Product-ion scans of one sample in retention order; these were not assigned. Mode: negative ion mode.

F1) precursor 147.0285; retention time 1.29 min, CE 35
{54.0796, 32}
{56.0481, 28}
{56.0728, 26}
{61.9869, 100}
{147.0279, 86}

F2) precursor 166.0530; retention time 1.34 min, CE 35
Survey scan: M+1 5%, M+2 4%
{68.9943, 5}
{79.9558, 37}
{80.9637, 3}
{166.0529, 100}

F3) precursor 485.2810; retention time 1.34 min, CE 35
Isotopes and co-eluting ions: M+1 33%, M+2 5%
{53.9185, 1}
{53.9214, 5}
{469.2484, 1}
{485.2808, 100}

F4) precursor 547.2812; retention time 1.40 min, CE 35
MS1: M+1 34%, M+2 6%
{53.9214, 5}
{485.2809, 100}

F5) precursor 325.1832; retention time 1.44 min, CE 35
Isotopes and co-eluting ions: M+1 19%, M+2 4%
{183.0106, 7}
{325.1833, 100}

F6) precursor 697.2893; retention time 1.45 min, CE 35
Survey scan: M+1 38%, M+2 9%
{60.9916, 100}
{297.1249, 4}

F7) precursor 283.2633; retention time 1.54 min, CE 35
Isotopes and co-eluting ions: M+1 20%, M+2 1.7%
{283.1514, 1}
{283.2633, 100}

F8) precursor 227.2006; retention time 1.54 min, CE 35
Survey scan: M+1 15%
{227.1103, 1}
{227.1642, 1}
{227.2006, 100}
{227.2486, 1}

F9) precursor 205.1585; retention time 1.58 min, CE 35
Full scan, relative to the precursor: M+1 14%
{205.0827, 1}
{205.1171, 1}
{205.1585, 100}
{205.1907, 1}
{205.2249, 1}
{205.2466, 1}

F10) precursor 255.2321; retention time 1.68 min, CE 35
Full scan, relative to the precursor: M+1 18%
{255.1305, 1}
{255.2321, 100}
{255.2895, 1}
{255.3494, 1}

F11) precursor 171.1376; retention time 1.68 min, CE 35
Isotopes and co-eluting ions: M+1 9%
{170.9954, 1}
{171.0784, 1}
{171.1066, 1}
{171.1131, 1}
{171.1376, 100}
{171.1901, 1}
{171.2055, 1}

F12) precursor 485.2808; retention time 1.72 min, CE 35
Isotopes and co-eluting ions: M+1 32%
{53.9185, 1}
{53.9214, 5}
{469.2485, 1}
{485.2809, 100}

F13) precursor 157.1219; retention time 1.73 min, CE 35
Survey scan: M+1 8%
{157.0659, 1}
{157.0779, 1}
{157.1220, 100}
{157.1712, 1}

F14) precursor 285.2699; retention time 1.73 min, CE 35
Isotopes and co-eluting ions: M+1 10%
{239.2363, 1}
{285.2697, 100}

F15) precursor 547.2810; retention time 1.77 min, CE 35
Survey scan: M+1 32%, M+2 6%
{53.9214, 5}
{485.2809, 100}

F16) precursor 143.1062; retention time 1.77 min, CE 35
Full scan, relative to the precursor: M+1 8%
{143.0576, 1}
{143.0699, 1}
{143.0831, 1}
{143.1062, 100}
{143.1487, 1}

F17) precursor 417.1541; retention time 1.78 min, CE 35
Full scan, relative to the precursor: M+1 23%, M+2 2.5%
{135.0436, 100}

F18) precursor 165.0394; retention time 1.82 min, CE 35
{74.9892, 4}
{79.9558, 25}
{91.0207, 4}
{92.9999, 4}
{121.0280, 8}
{149.0082, 100}
{150.0077, 8}
{165.0395, 19}

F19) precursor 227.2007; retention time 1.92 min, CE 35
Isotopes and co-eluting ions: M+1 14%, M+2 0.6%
{209.1650, 5}
{227.2007, 100}

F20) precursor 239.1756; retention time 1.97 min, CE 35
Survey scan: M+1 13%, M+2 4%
{58.0284, 22}
{70.0281, 4}
{78.9573, 3}
{91.0207, 12}
{121.0280, 30}
{126.0909, 17}
{151.1120, 3}
{180.1381, 4}
{195.1375, 8}
{221.1647, 5}
{223.0274, 100}
{224.0282, 10}

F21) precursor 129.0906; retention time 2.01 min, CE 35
{58.9924, 24}
{68.9942, 20}
{85.0281, 6}
{101.0588, 4}
{107.0397, 3}
{129.0906, 100}

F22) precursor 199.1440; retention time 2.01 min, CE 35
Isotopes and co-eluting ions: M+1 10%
{181.1332, 100}
{182.1369, 3}
{199.1440, 3}

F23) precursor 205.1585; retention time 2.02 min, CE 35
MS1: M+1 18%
{72.9914, 1}
{75.0073, 4}
{87.0074, 1}
{117.0328, 1}
{130.0857, 2}
{161.0593, 1}
{161.1274, 2}
{164.0705, 2}
{166.0531, 3}
{184.0004, 2}
{205.1585, 100}

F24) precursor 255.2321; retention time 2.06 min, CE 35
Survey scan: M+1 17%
{255.1162, 1}
{255.2320, 100}
{255.3326, 1}

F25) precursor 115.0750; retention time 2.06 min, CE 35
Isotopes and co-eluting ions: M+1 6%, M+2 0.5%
{66.3877, 3}
{68.0163, 3}
{71.0122, 11}
{77.6073, 2}
{89.5908, 3}
{93.1587, 2}
{93.5660, 3}
{115.0750, 100}

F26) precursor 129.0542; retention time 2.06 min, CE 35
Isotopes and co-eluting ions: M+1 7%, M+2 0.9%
{58.9924, 100}
{62.9861, 10}
{68.9942, 98}
{83.0786, 9}
{85.0277, 20}
{129.0540, 100}

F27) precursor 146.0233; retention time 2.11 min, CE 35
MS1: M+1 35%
{74.9506, 24}
{78.1138, 23}
{85.0278, 41}
{87.0072, 100}
{91.9546, 25}
{99.0074, 68}
{121.0312, 47}

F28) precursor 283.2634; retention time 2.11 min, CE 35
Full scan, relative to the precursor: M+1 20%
{283.1319, 1}
{283.1956, 1}
{283.2633, 100}
{283.3154, 1}

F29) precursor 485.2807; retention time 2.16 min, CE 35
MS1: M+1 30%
{53.9186, 1}
{53.9215, 5}
{469.2492, 1}
{485.2809, 100}

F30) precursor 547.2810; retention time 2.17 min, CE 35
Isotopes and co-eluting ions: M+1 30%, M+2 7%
{53.9214, 5}
{485.2809, 100}

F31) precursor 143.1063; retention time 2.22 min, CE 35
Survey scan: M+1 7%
{99.0432, 1}
{99.0800, 1}
{99.9244, 1}
{143.1062, 100}

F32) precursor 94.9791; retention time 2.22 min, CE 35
{76.9685, 100}
{94.9791, 72}

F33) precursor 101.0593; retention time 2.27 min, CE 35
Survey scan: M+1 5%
{56.9944, 38}
{57.0331, 2}
{60.9917, 23}
{73.0282, 2}
{99.0412, 2}
{101.0593, 100}

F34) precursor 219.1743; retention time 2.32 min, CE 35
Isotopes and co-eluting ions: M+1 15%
{219.0944, 1}
{219.1185, 1}
{219.1398, 1}
{219.1745, 100}
{219.2195, 1}
{219.2665, 1}

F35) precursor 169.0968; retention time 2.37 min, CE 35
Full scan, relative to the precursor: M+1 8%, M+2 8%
{57.0330, 2}
{57.9558, 2}
{65.9967, 3}
{66.0334, 2}
{68.0128, 4}
{71.0123, 6}
{72.8751, 3}
{81.0329, 5}
{125.0228, 2}
{125.0958, 7}
{126.0902, 2}
{129.1043, 2}
{142.1227, 3}
{169.0970, 100}

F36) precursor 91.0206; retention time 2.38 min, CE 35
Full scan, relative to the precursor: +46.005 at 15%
{74.9893, 100}
{75.9607, 13}
{91.0206, 28}

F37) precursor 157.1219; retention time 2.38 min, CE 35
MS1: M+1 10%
{57.0331, 2}
{62.0298, 1}
{65.9730, 1}
{74.0233, 2}
{85.0644, 2}
{90.9698, 9}
{97.0645, 2}
{113.0594, 9}
{113.0955, 4}
{114.0912, 2}
{116.0701, 4}
{123.1409, 1}
{139.0750, 3}
{145.0609, 1}
{157.1220, 100}

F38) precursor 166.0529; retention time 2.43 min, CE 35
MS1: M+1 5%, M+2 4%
{54.0687, 8}
{79.9556, 12}
{80.0100, 7}
{81.0328, 14}
{81.9516, 100}
{81.9596, 18}
{84.0752, 8}
{125.0220, 9}
{125.0955, 11}
{153.0054, 19}

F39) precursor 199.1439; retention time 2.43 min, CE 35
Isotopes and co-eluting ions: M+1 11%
{58.9924, 5}
{68.9942, 6}
{128.9953, 23}
{135.0434, 3}
{146.9860, 3}
{181.1333, 100}
{182.1368, 5}
{199.1448, 3}

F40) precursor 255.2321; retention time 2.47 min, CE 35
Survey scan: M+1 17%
{255.1166, 1}
{255.1876, 2}
{255.2321, 100}
{255.2896, 1}

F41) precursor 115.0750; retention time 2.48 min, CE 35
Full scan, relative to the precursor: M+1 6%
{56.0270, 1}
{68.9941, 3}
{71.0124, 26}
{71.0487, 4}
{87.0437, 1}
{115.0750, 100}

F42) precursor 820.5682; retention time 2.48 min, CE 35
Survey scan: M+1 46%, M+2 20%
{78.9576, 22}
{124.9995, 47}
{152.9944, 8}
{163.0152, 7}
{179.0102, 7}
{255.2322, 100}
{256.2351, 3}
{279.2329, 5}
{281.2478, 87}

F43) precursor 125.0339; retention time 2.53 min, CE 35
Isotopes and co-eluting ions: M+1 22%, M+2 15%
{66.0457, 9}
{81.0333, 12}
{97.0278, 15}
{103.8822, 13}
{125.0343, 100}

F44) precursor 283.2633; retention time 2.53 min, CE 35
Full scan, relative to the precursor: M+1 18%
{283.1537, 1}
{283.1999, 1}
{283.2634, 100}
{283.3300, 1}

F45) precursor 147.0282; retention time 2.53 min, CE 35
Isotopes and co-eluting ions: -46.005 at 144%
{85.0285, 75}
{87.0074, 98}
{87.0441, 74}
{97.8846, 46}
{99.0076, 79}
{105.1209, 55}
{147.0285, 100}

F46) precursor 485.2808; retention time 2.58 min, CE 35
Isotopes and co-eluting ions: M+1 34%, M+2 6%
{53.9185, 1}
{53.9214, 5}
{469.2500, 1}
{485.2810, 100}

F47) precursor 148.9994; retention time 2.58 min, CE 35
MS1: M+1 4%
{78.9575, 52}
{96.9680, 2}
{148.9995, 100}

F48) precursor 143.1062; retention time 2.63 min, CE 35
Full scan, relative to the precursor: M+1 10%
{57.0332, 2}
{59.0122, 1}
{67.9217, 1}
{71.0120, 1}
{71.0485, 1}
{77.1046, 1}
{78.9983, 2}
{99.0437, 3}
{99.0800, 2}
{99.9244, 4}
{100.0211, 3}
{125.0594, 1}
{143.1062, 100}

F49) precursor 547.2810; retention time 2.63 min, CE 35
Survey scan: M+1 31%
{53.9216, 4}
{485.2809, 100}

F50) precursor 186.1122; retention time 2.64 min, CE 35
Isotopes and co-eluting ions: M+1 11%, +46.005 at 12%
{97.0643, 4}
{125.0957, 100}
{142.1221, 5}
{168.1012, 3}
{168.1224, 4}
{186.1123, 78}

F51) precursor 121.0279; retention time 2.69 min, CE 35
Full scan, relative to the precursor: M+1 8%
{72.0993, 1}
{77.0382, 6}
{93.0331, 5}
{108.0197, 3}
{121.0281, 100}

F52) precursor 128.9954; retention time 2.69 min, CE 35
{59.0125, 74}
{75.0918, 24}
{85.0643, 68}
{87.0437, 46}
{99.0072, 100}

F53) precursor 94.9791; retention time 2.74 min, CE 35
{76.9685, 100}
{94.9791, 75}

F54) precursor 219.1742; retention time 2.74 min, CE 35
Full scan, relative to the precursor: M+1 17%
{219.0913, 1}
{219.1174, 1}
{219.1386, 1}
{219.1745, 100}
{219.2201, 1}
{219.2472, 1}
{219.2703, 1}

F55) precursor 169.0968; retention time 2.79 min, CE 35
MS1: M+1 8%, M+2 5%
{59.9663, 2}
{71.0123, 5}
{81.0328, 3}
{97.0392, 3}
{125.0340, 3}
{125.0596, 3}
{125.0956, 7}
{132.1046, 3}
{150.9880, 3}
{169.0969, 100}

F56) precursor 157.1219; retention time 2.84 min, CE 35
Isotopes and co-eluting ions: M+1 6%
{56.9424, 2}
{75.9277, 2}
{82.1007, 2}
{90.9699, 15}
{110.0329, 2}
{113.0592, 13}
{116.0701, 5}
{120.8684, 2}
{139.0871, 3}
{157.1220, 100}

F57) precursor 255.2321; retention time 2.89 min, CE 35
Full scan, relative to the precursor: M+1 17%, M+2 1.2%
{255.0888, 1}
{255.1373, 1}
{255.1764, 1}
{255.2321, 100}

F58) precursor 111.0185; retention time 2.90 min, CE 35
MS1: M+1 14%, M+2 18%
{67.0173, 13}
{73.0356, 5}
{80.0154, 5}
{83.0124, 10}
{111.0186, 100}

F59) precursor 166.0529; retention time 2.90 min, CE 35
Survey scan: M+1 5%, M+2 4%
{68.9939, 8}
{81.9517, 100}
{92.0829, 6}
{96.9583, 8}
{110.9730, 6}
{120.9273, 6}
{125.0340, 8}
{125.0953, 6}
{127.8346, 7}
{150.9685, 8}
{150.9867, 20}

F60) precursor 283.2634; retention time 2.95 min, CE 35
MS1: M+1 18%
{166.0532, 1}
{283.2634, 100}

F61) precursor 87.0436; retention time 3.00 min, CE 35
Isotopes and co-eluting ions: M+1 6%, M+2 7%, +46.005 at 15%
{82.8861, 1}
{87.0437, 100}

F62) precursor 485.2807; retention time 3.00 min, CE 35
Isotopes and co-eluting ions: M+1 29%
{53.9186, 1}
{53.9214, 5}
{81.8814, 1}
{101.9758, 1}
{266.1205, 1}
{321.9735, 1}
{329.7565, 1}
{358.6809, 1}
{372.9070, 1}
{485.2809, 100}

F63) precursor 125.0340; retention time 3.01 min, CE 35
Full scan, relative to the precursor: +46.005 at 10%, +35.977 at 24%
{65.9457, 14}
{81.0331, 16}
{96.9591, 15}
{125.0341, 100}

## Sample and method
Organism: Mus musculus
MS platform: Thermo Q Exactive Orbitrap
This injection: genotype: wild type dam; health: normal pregnancy (euglycemic); material: fetal brain; treatment: 13C-glucose infusion of dam for 3 hours; time: embryonic day 10
Project: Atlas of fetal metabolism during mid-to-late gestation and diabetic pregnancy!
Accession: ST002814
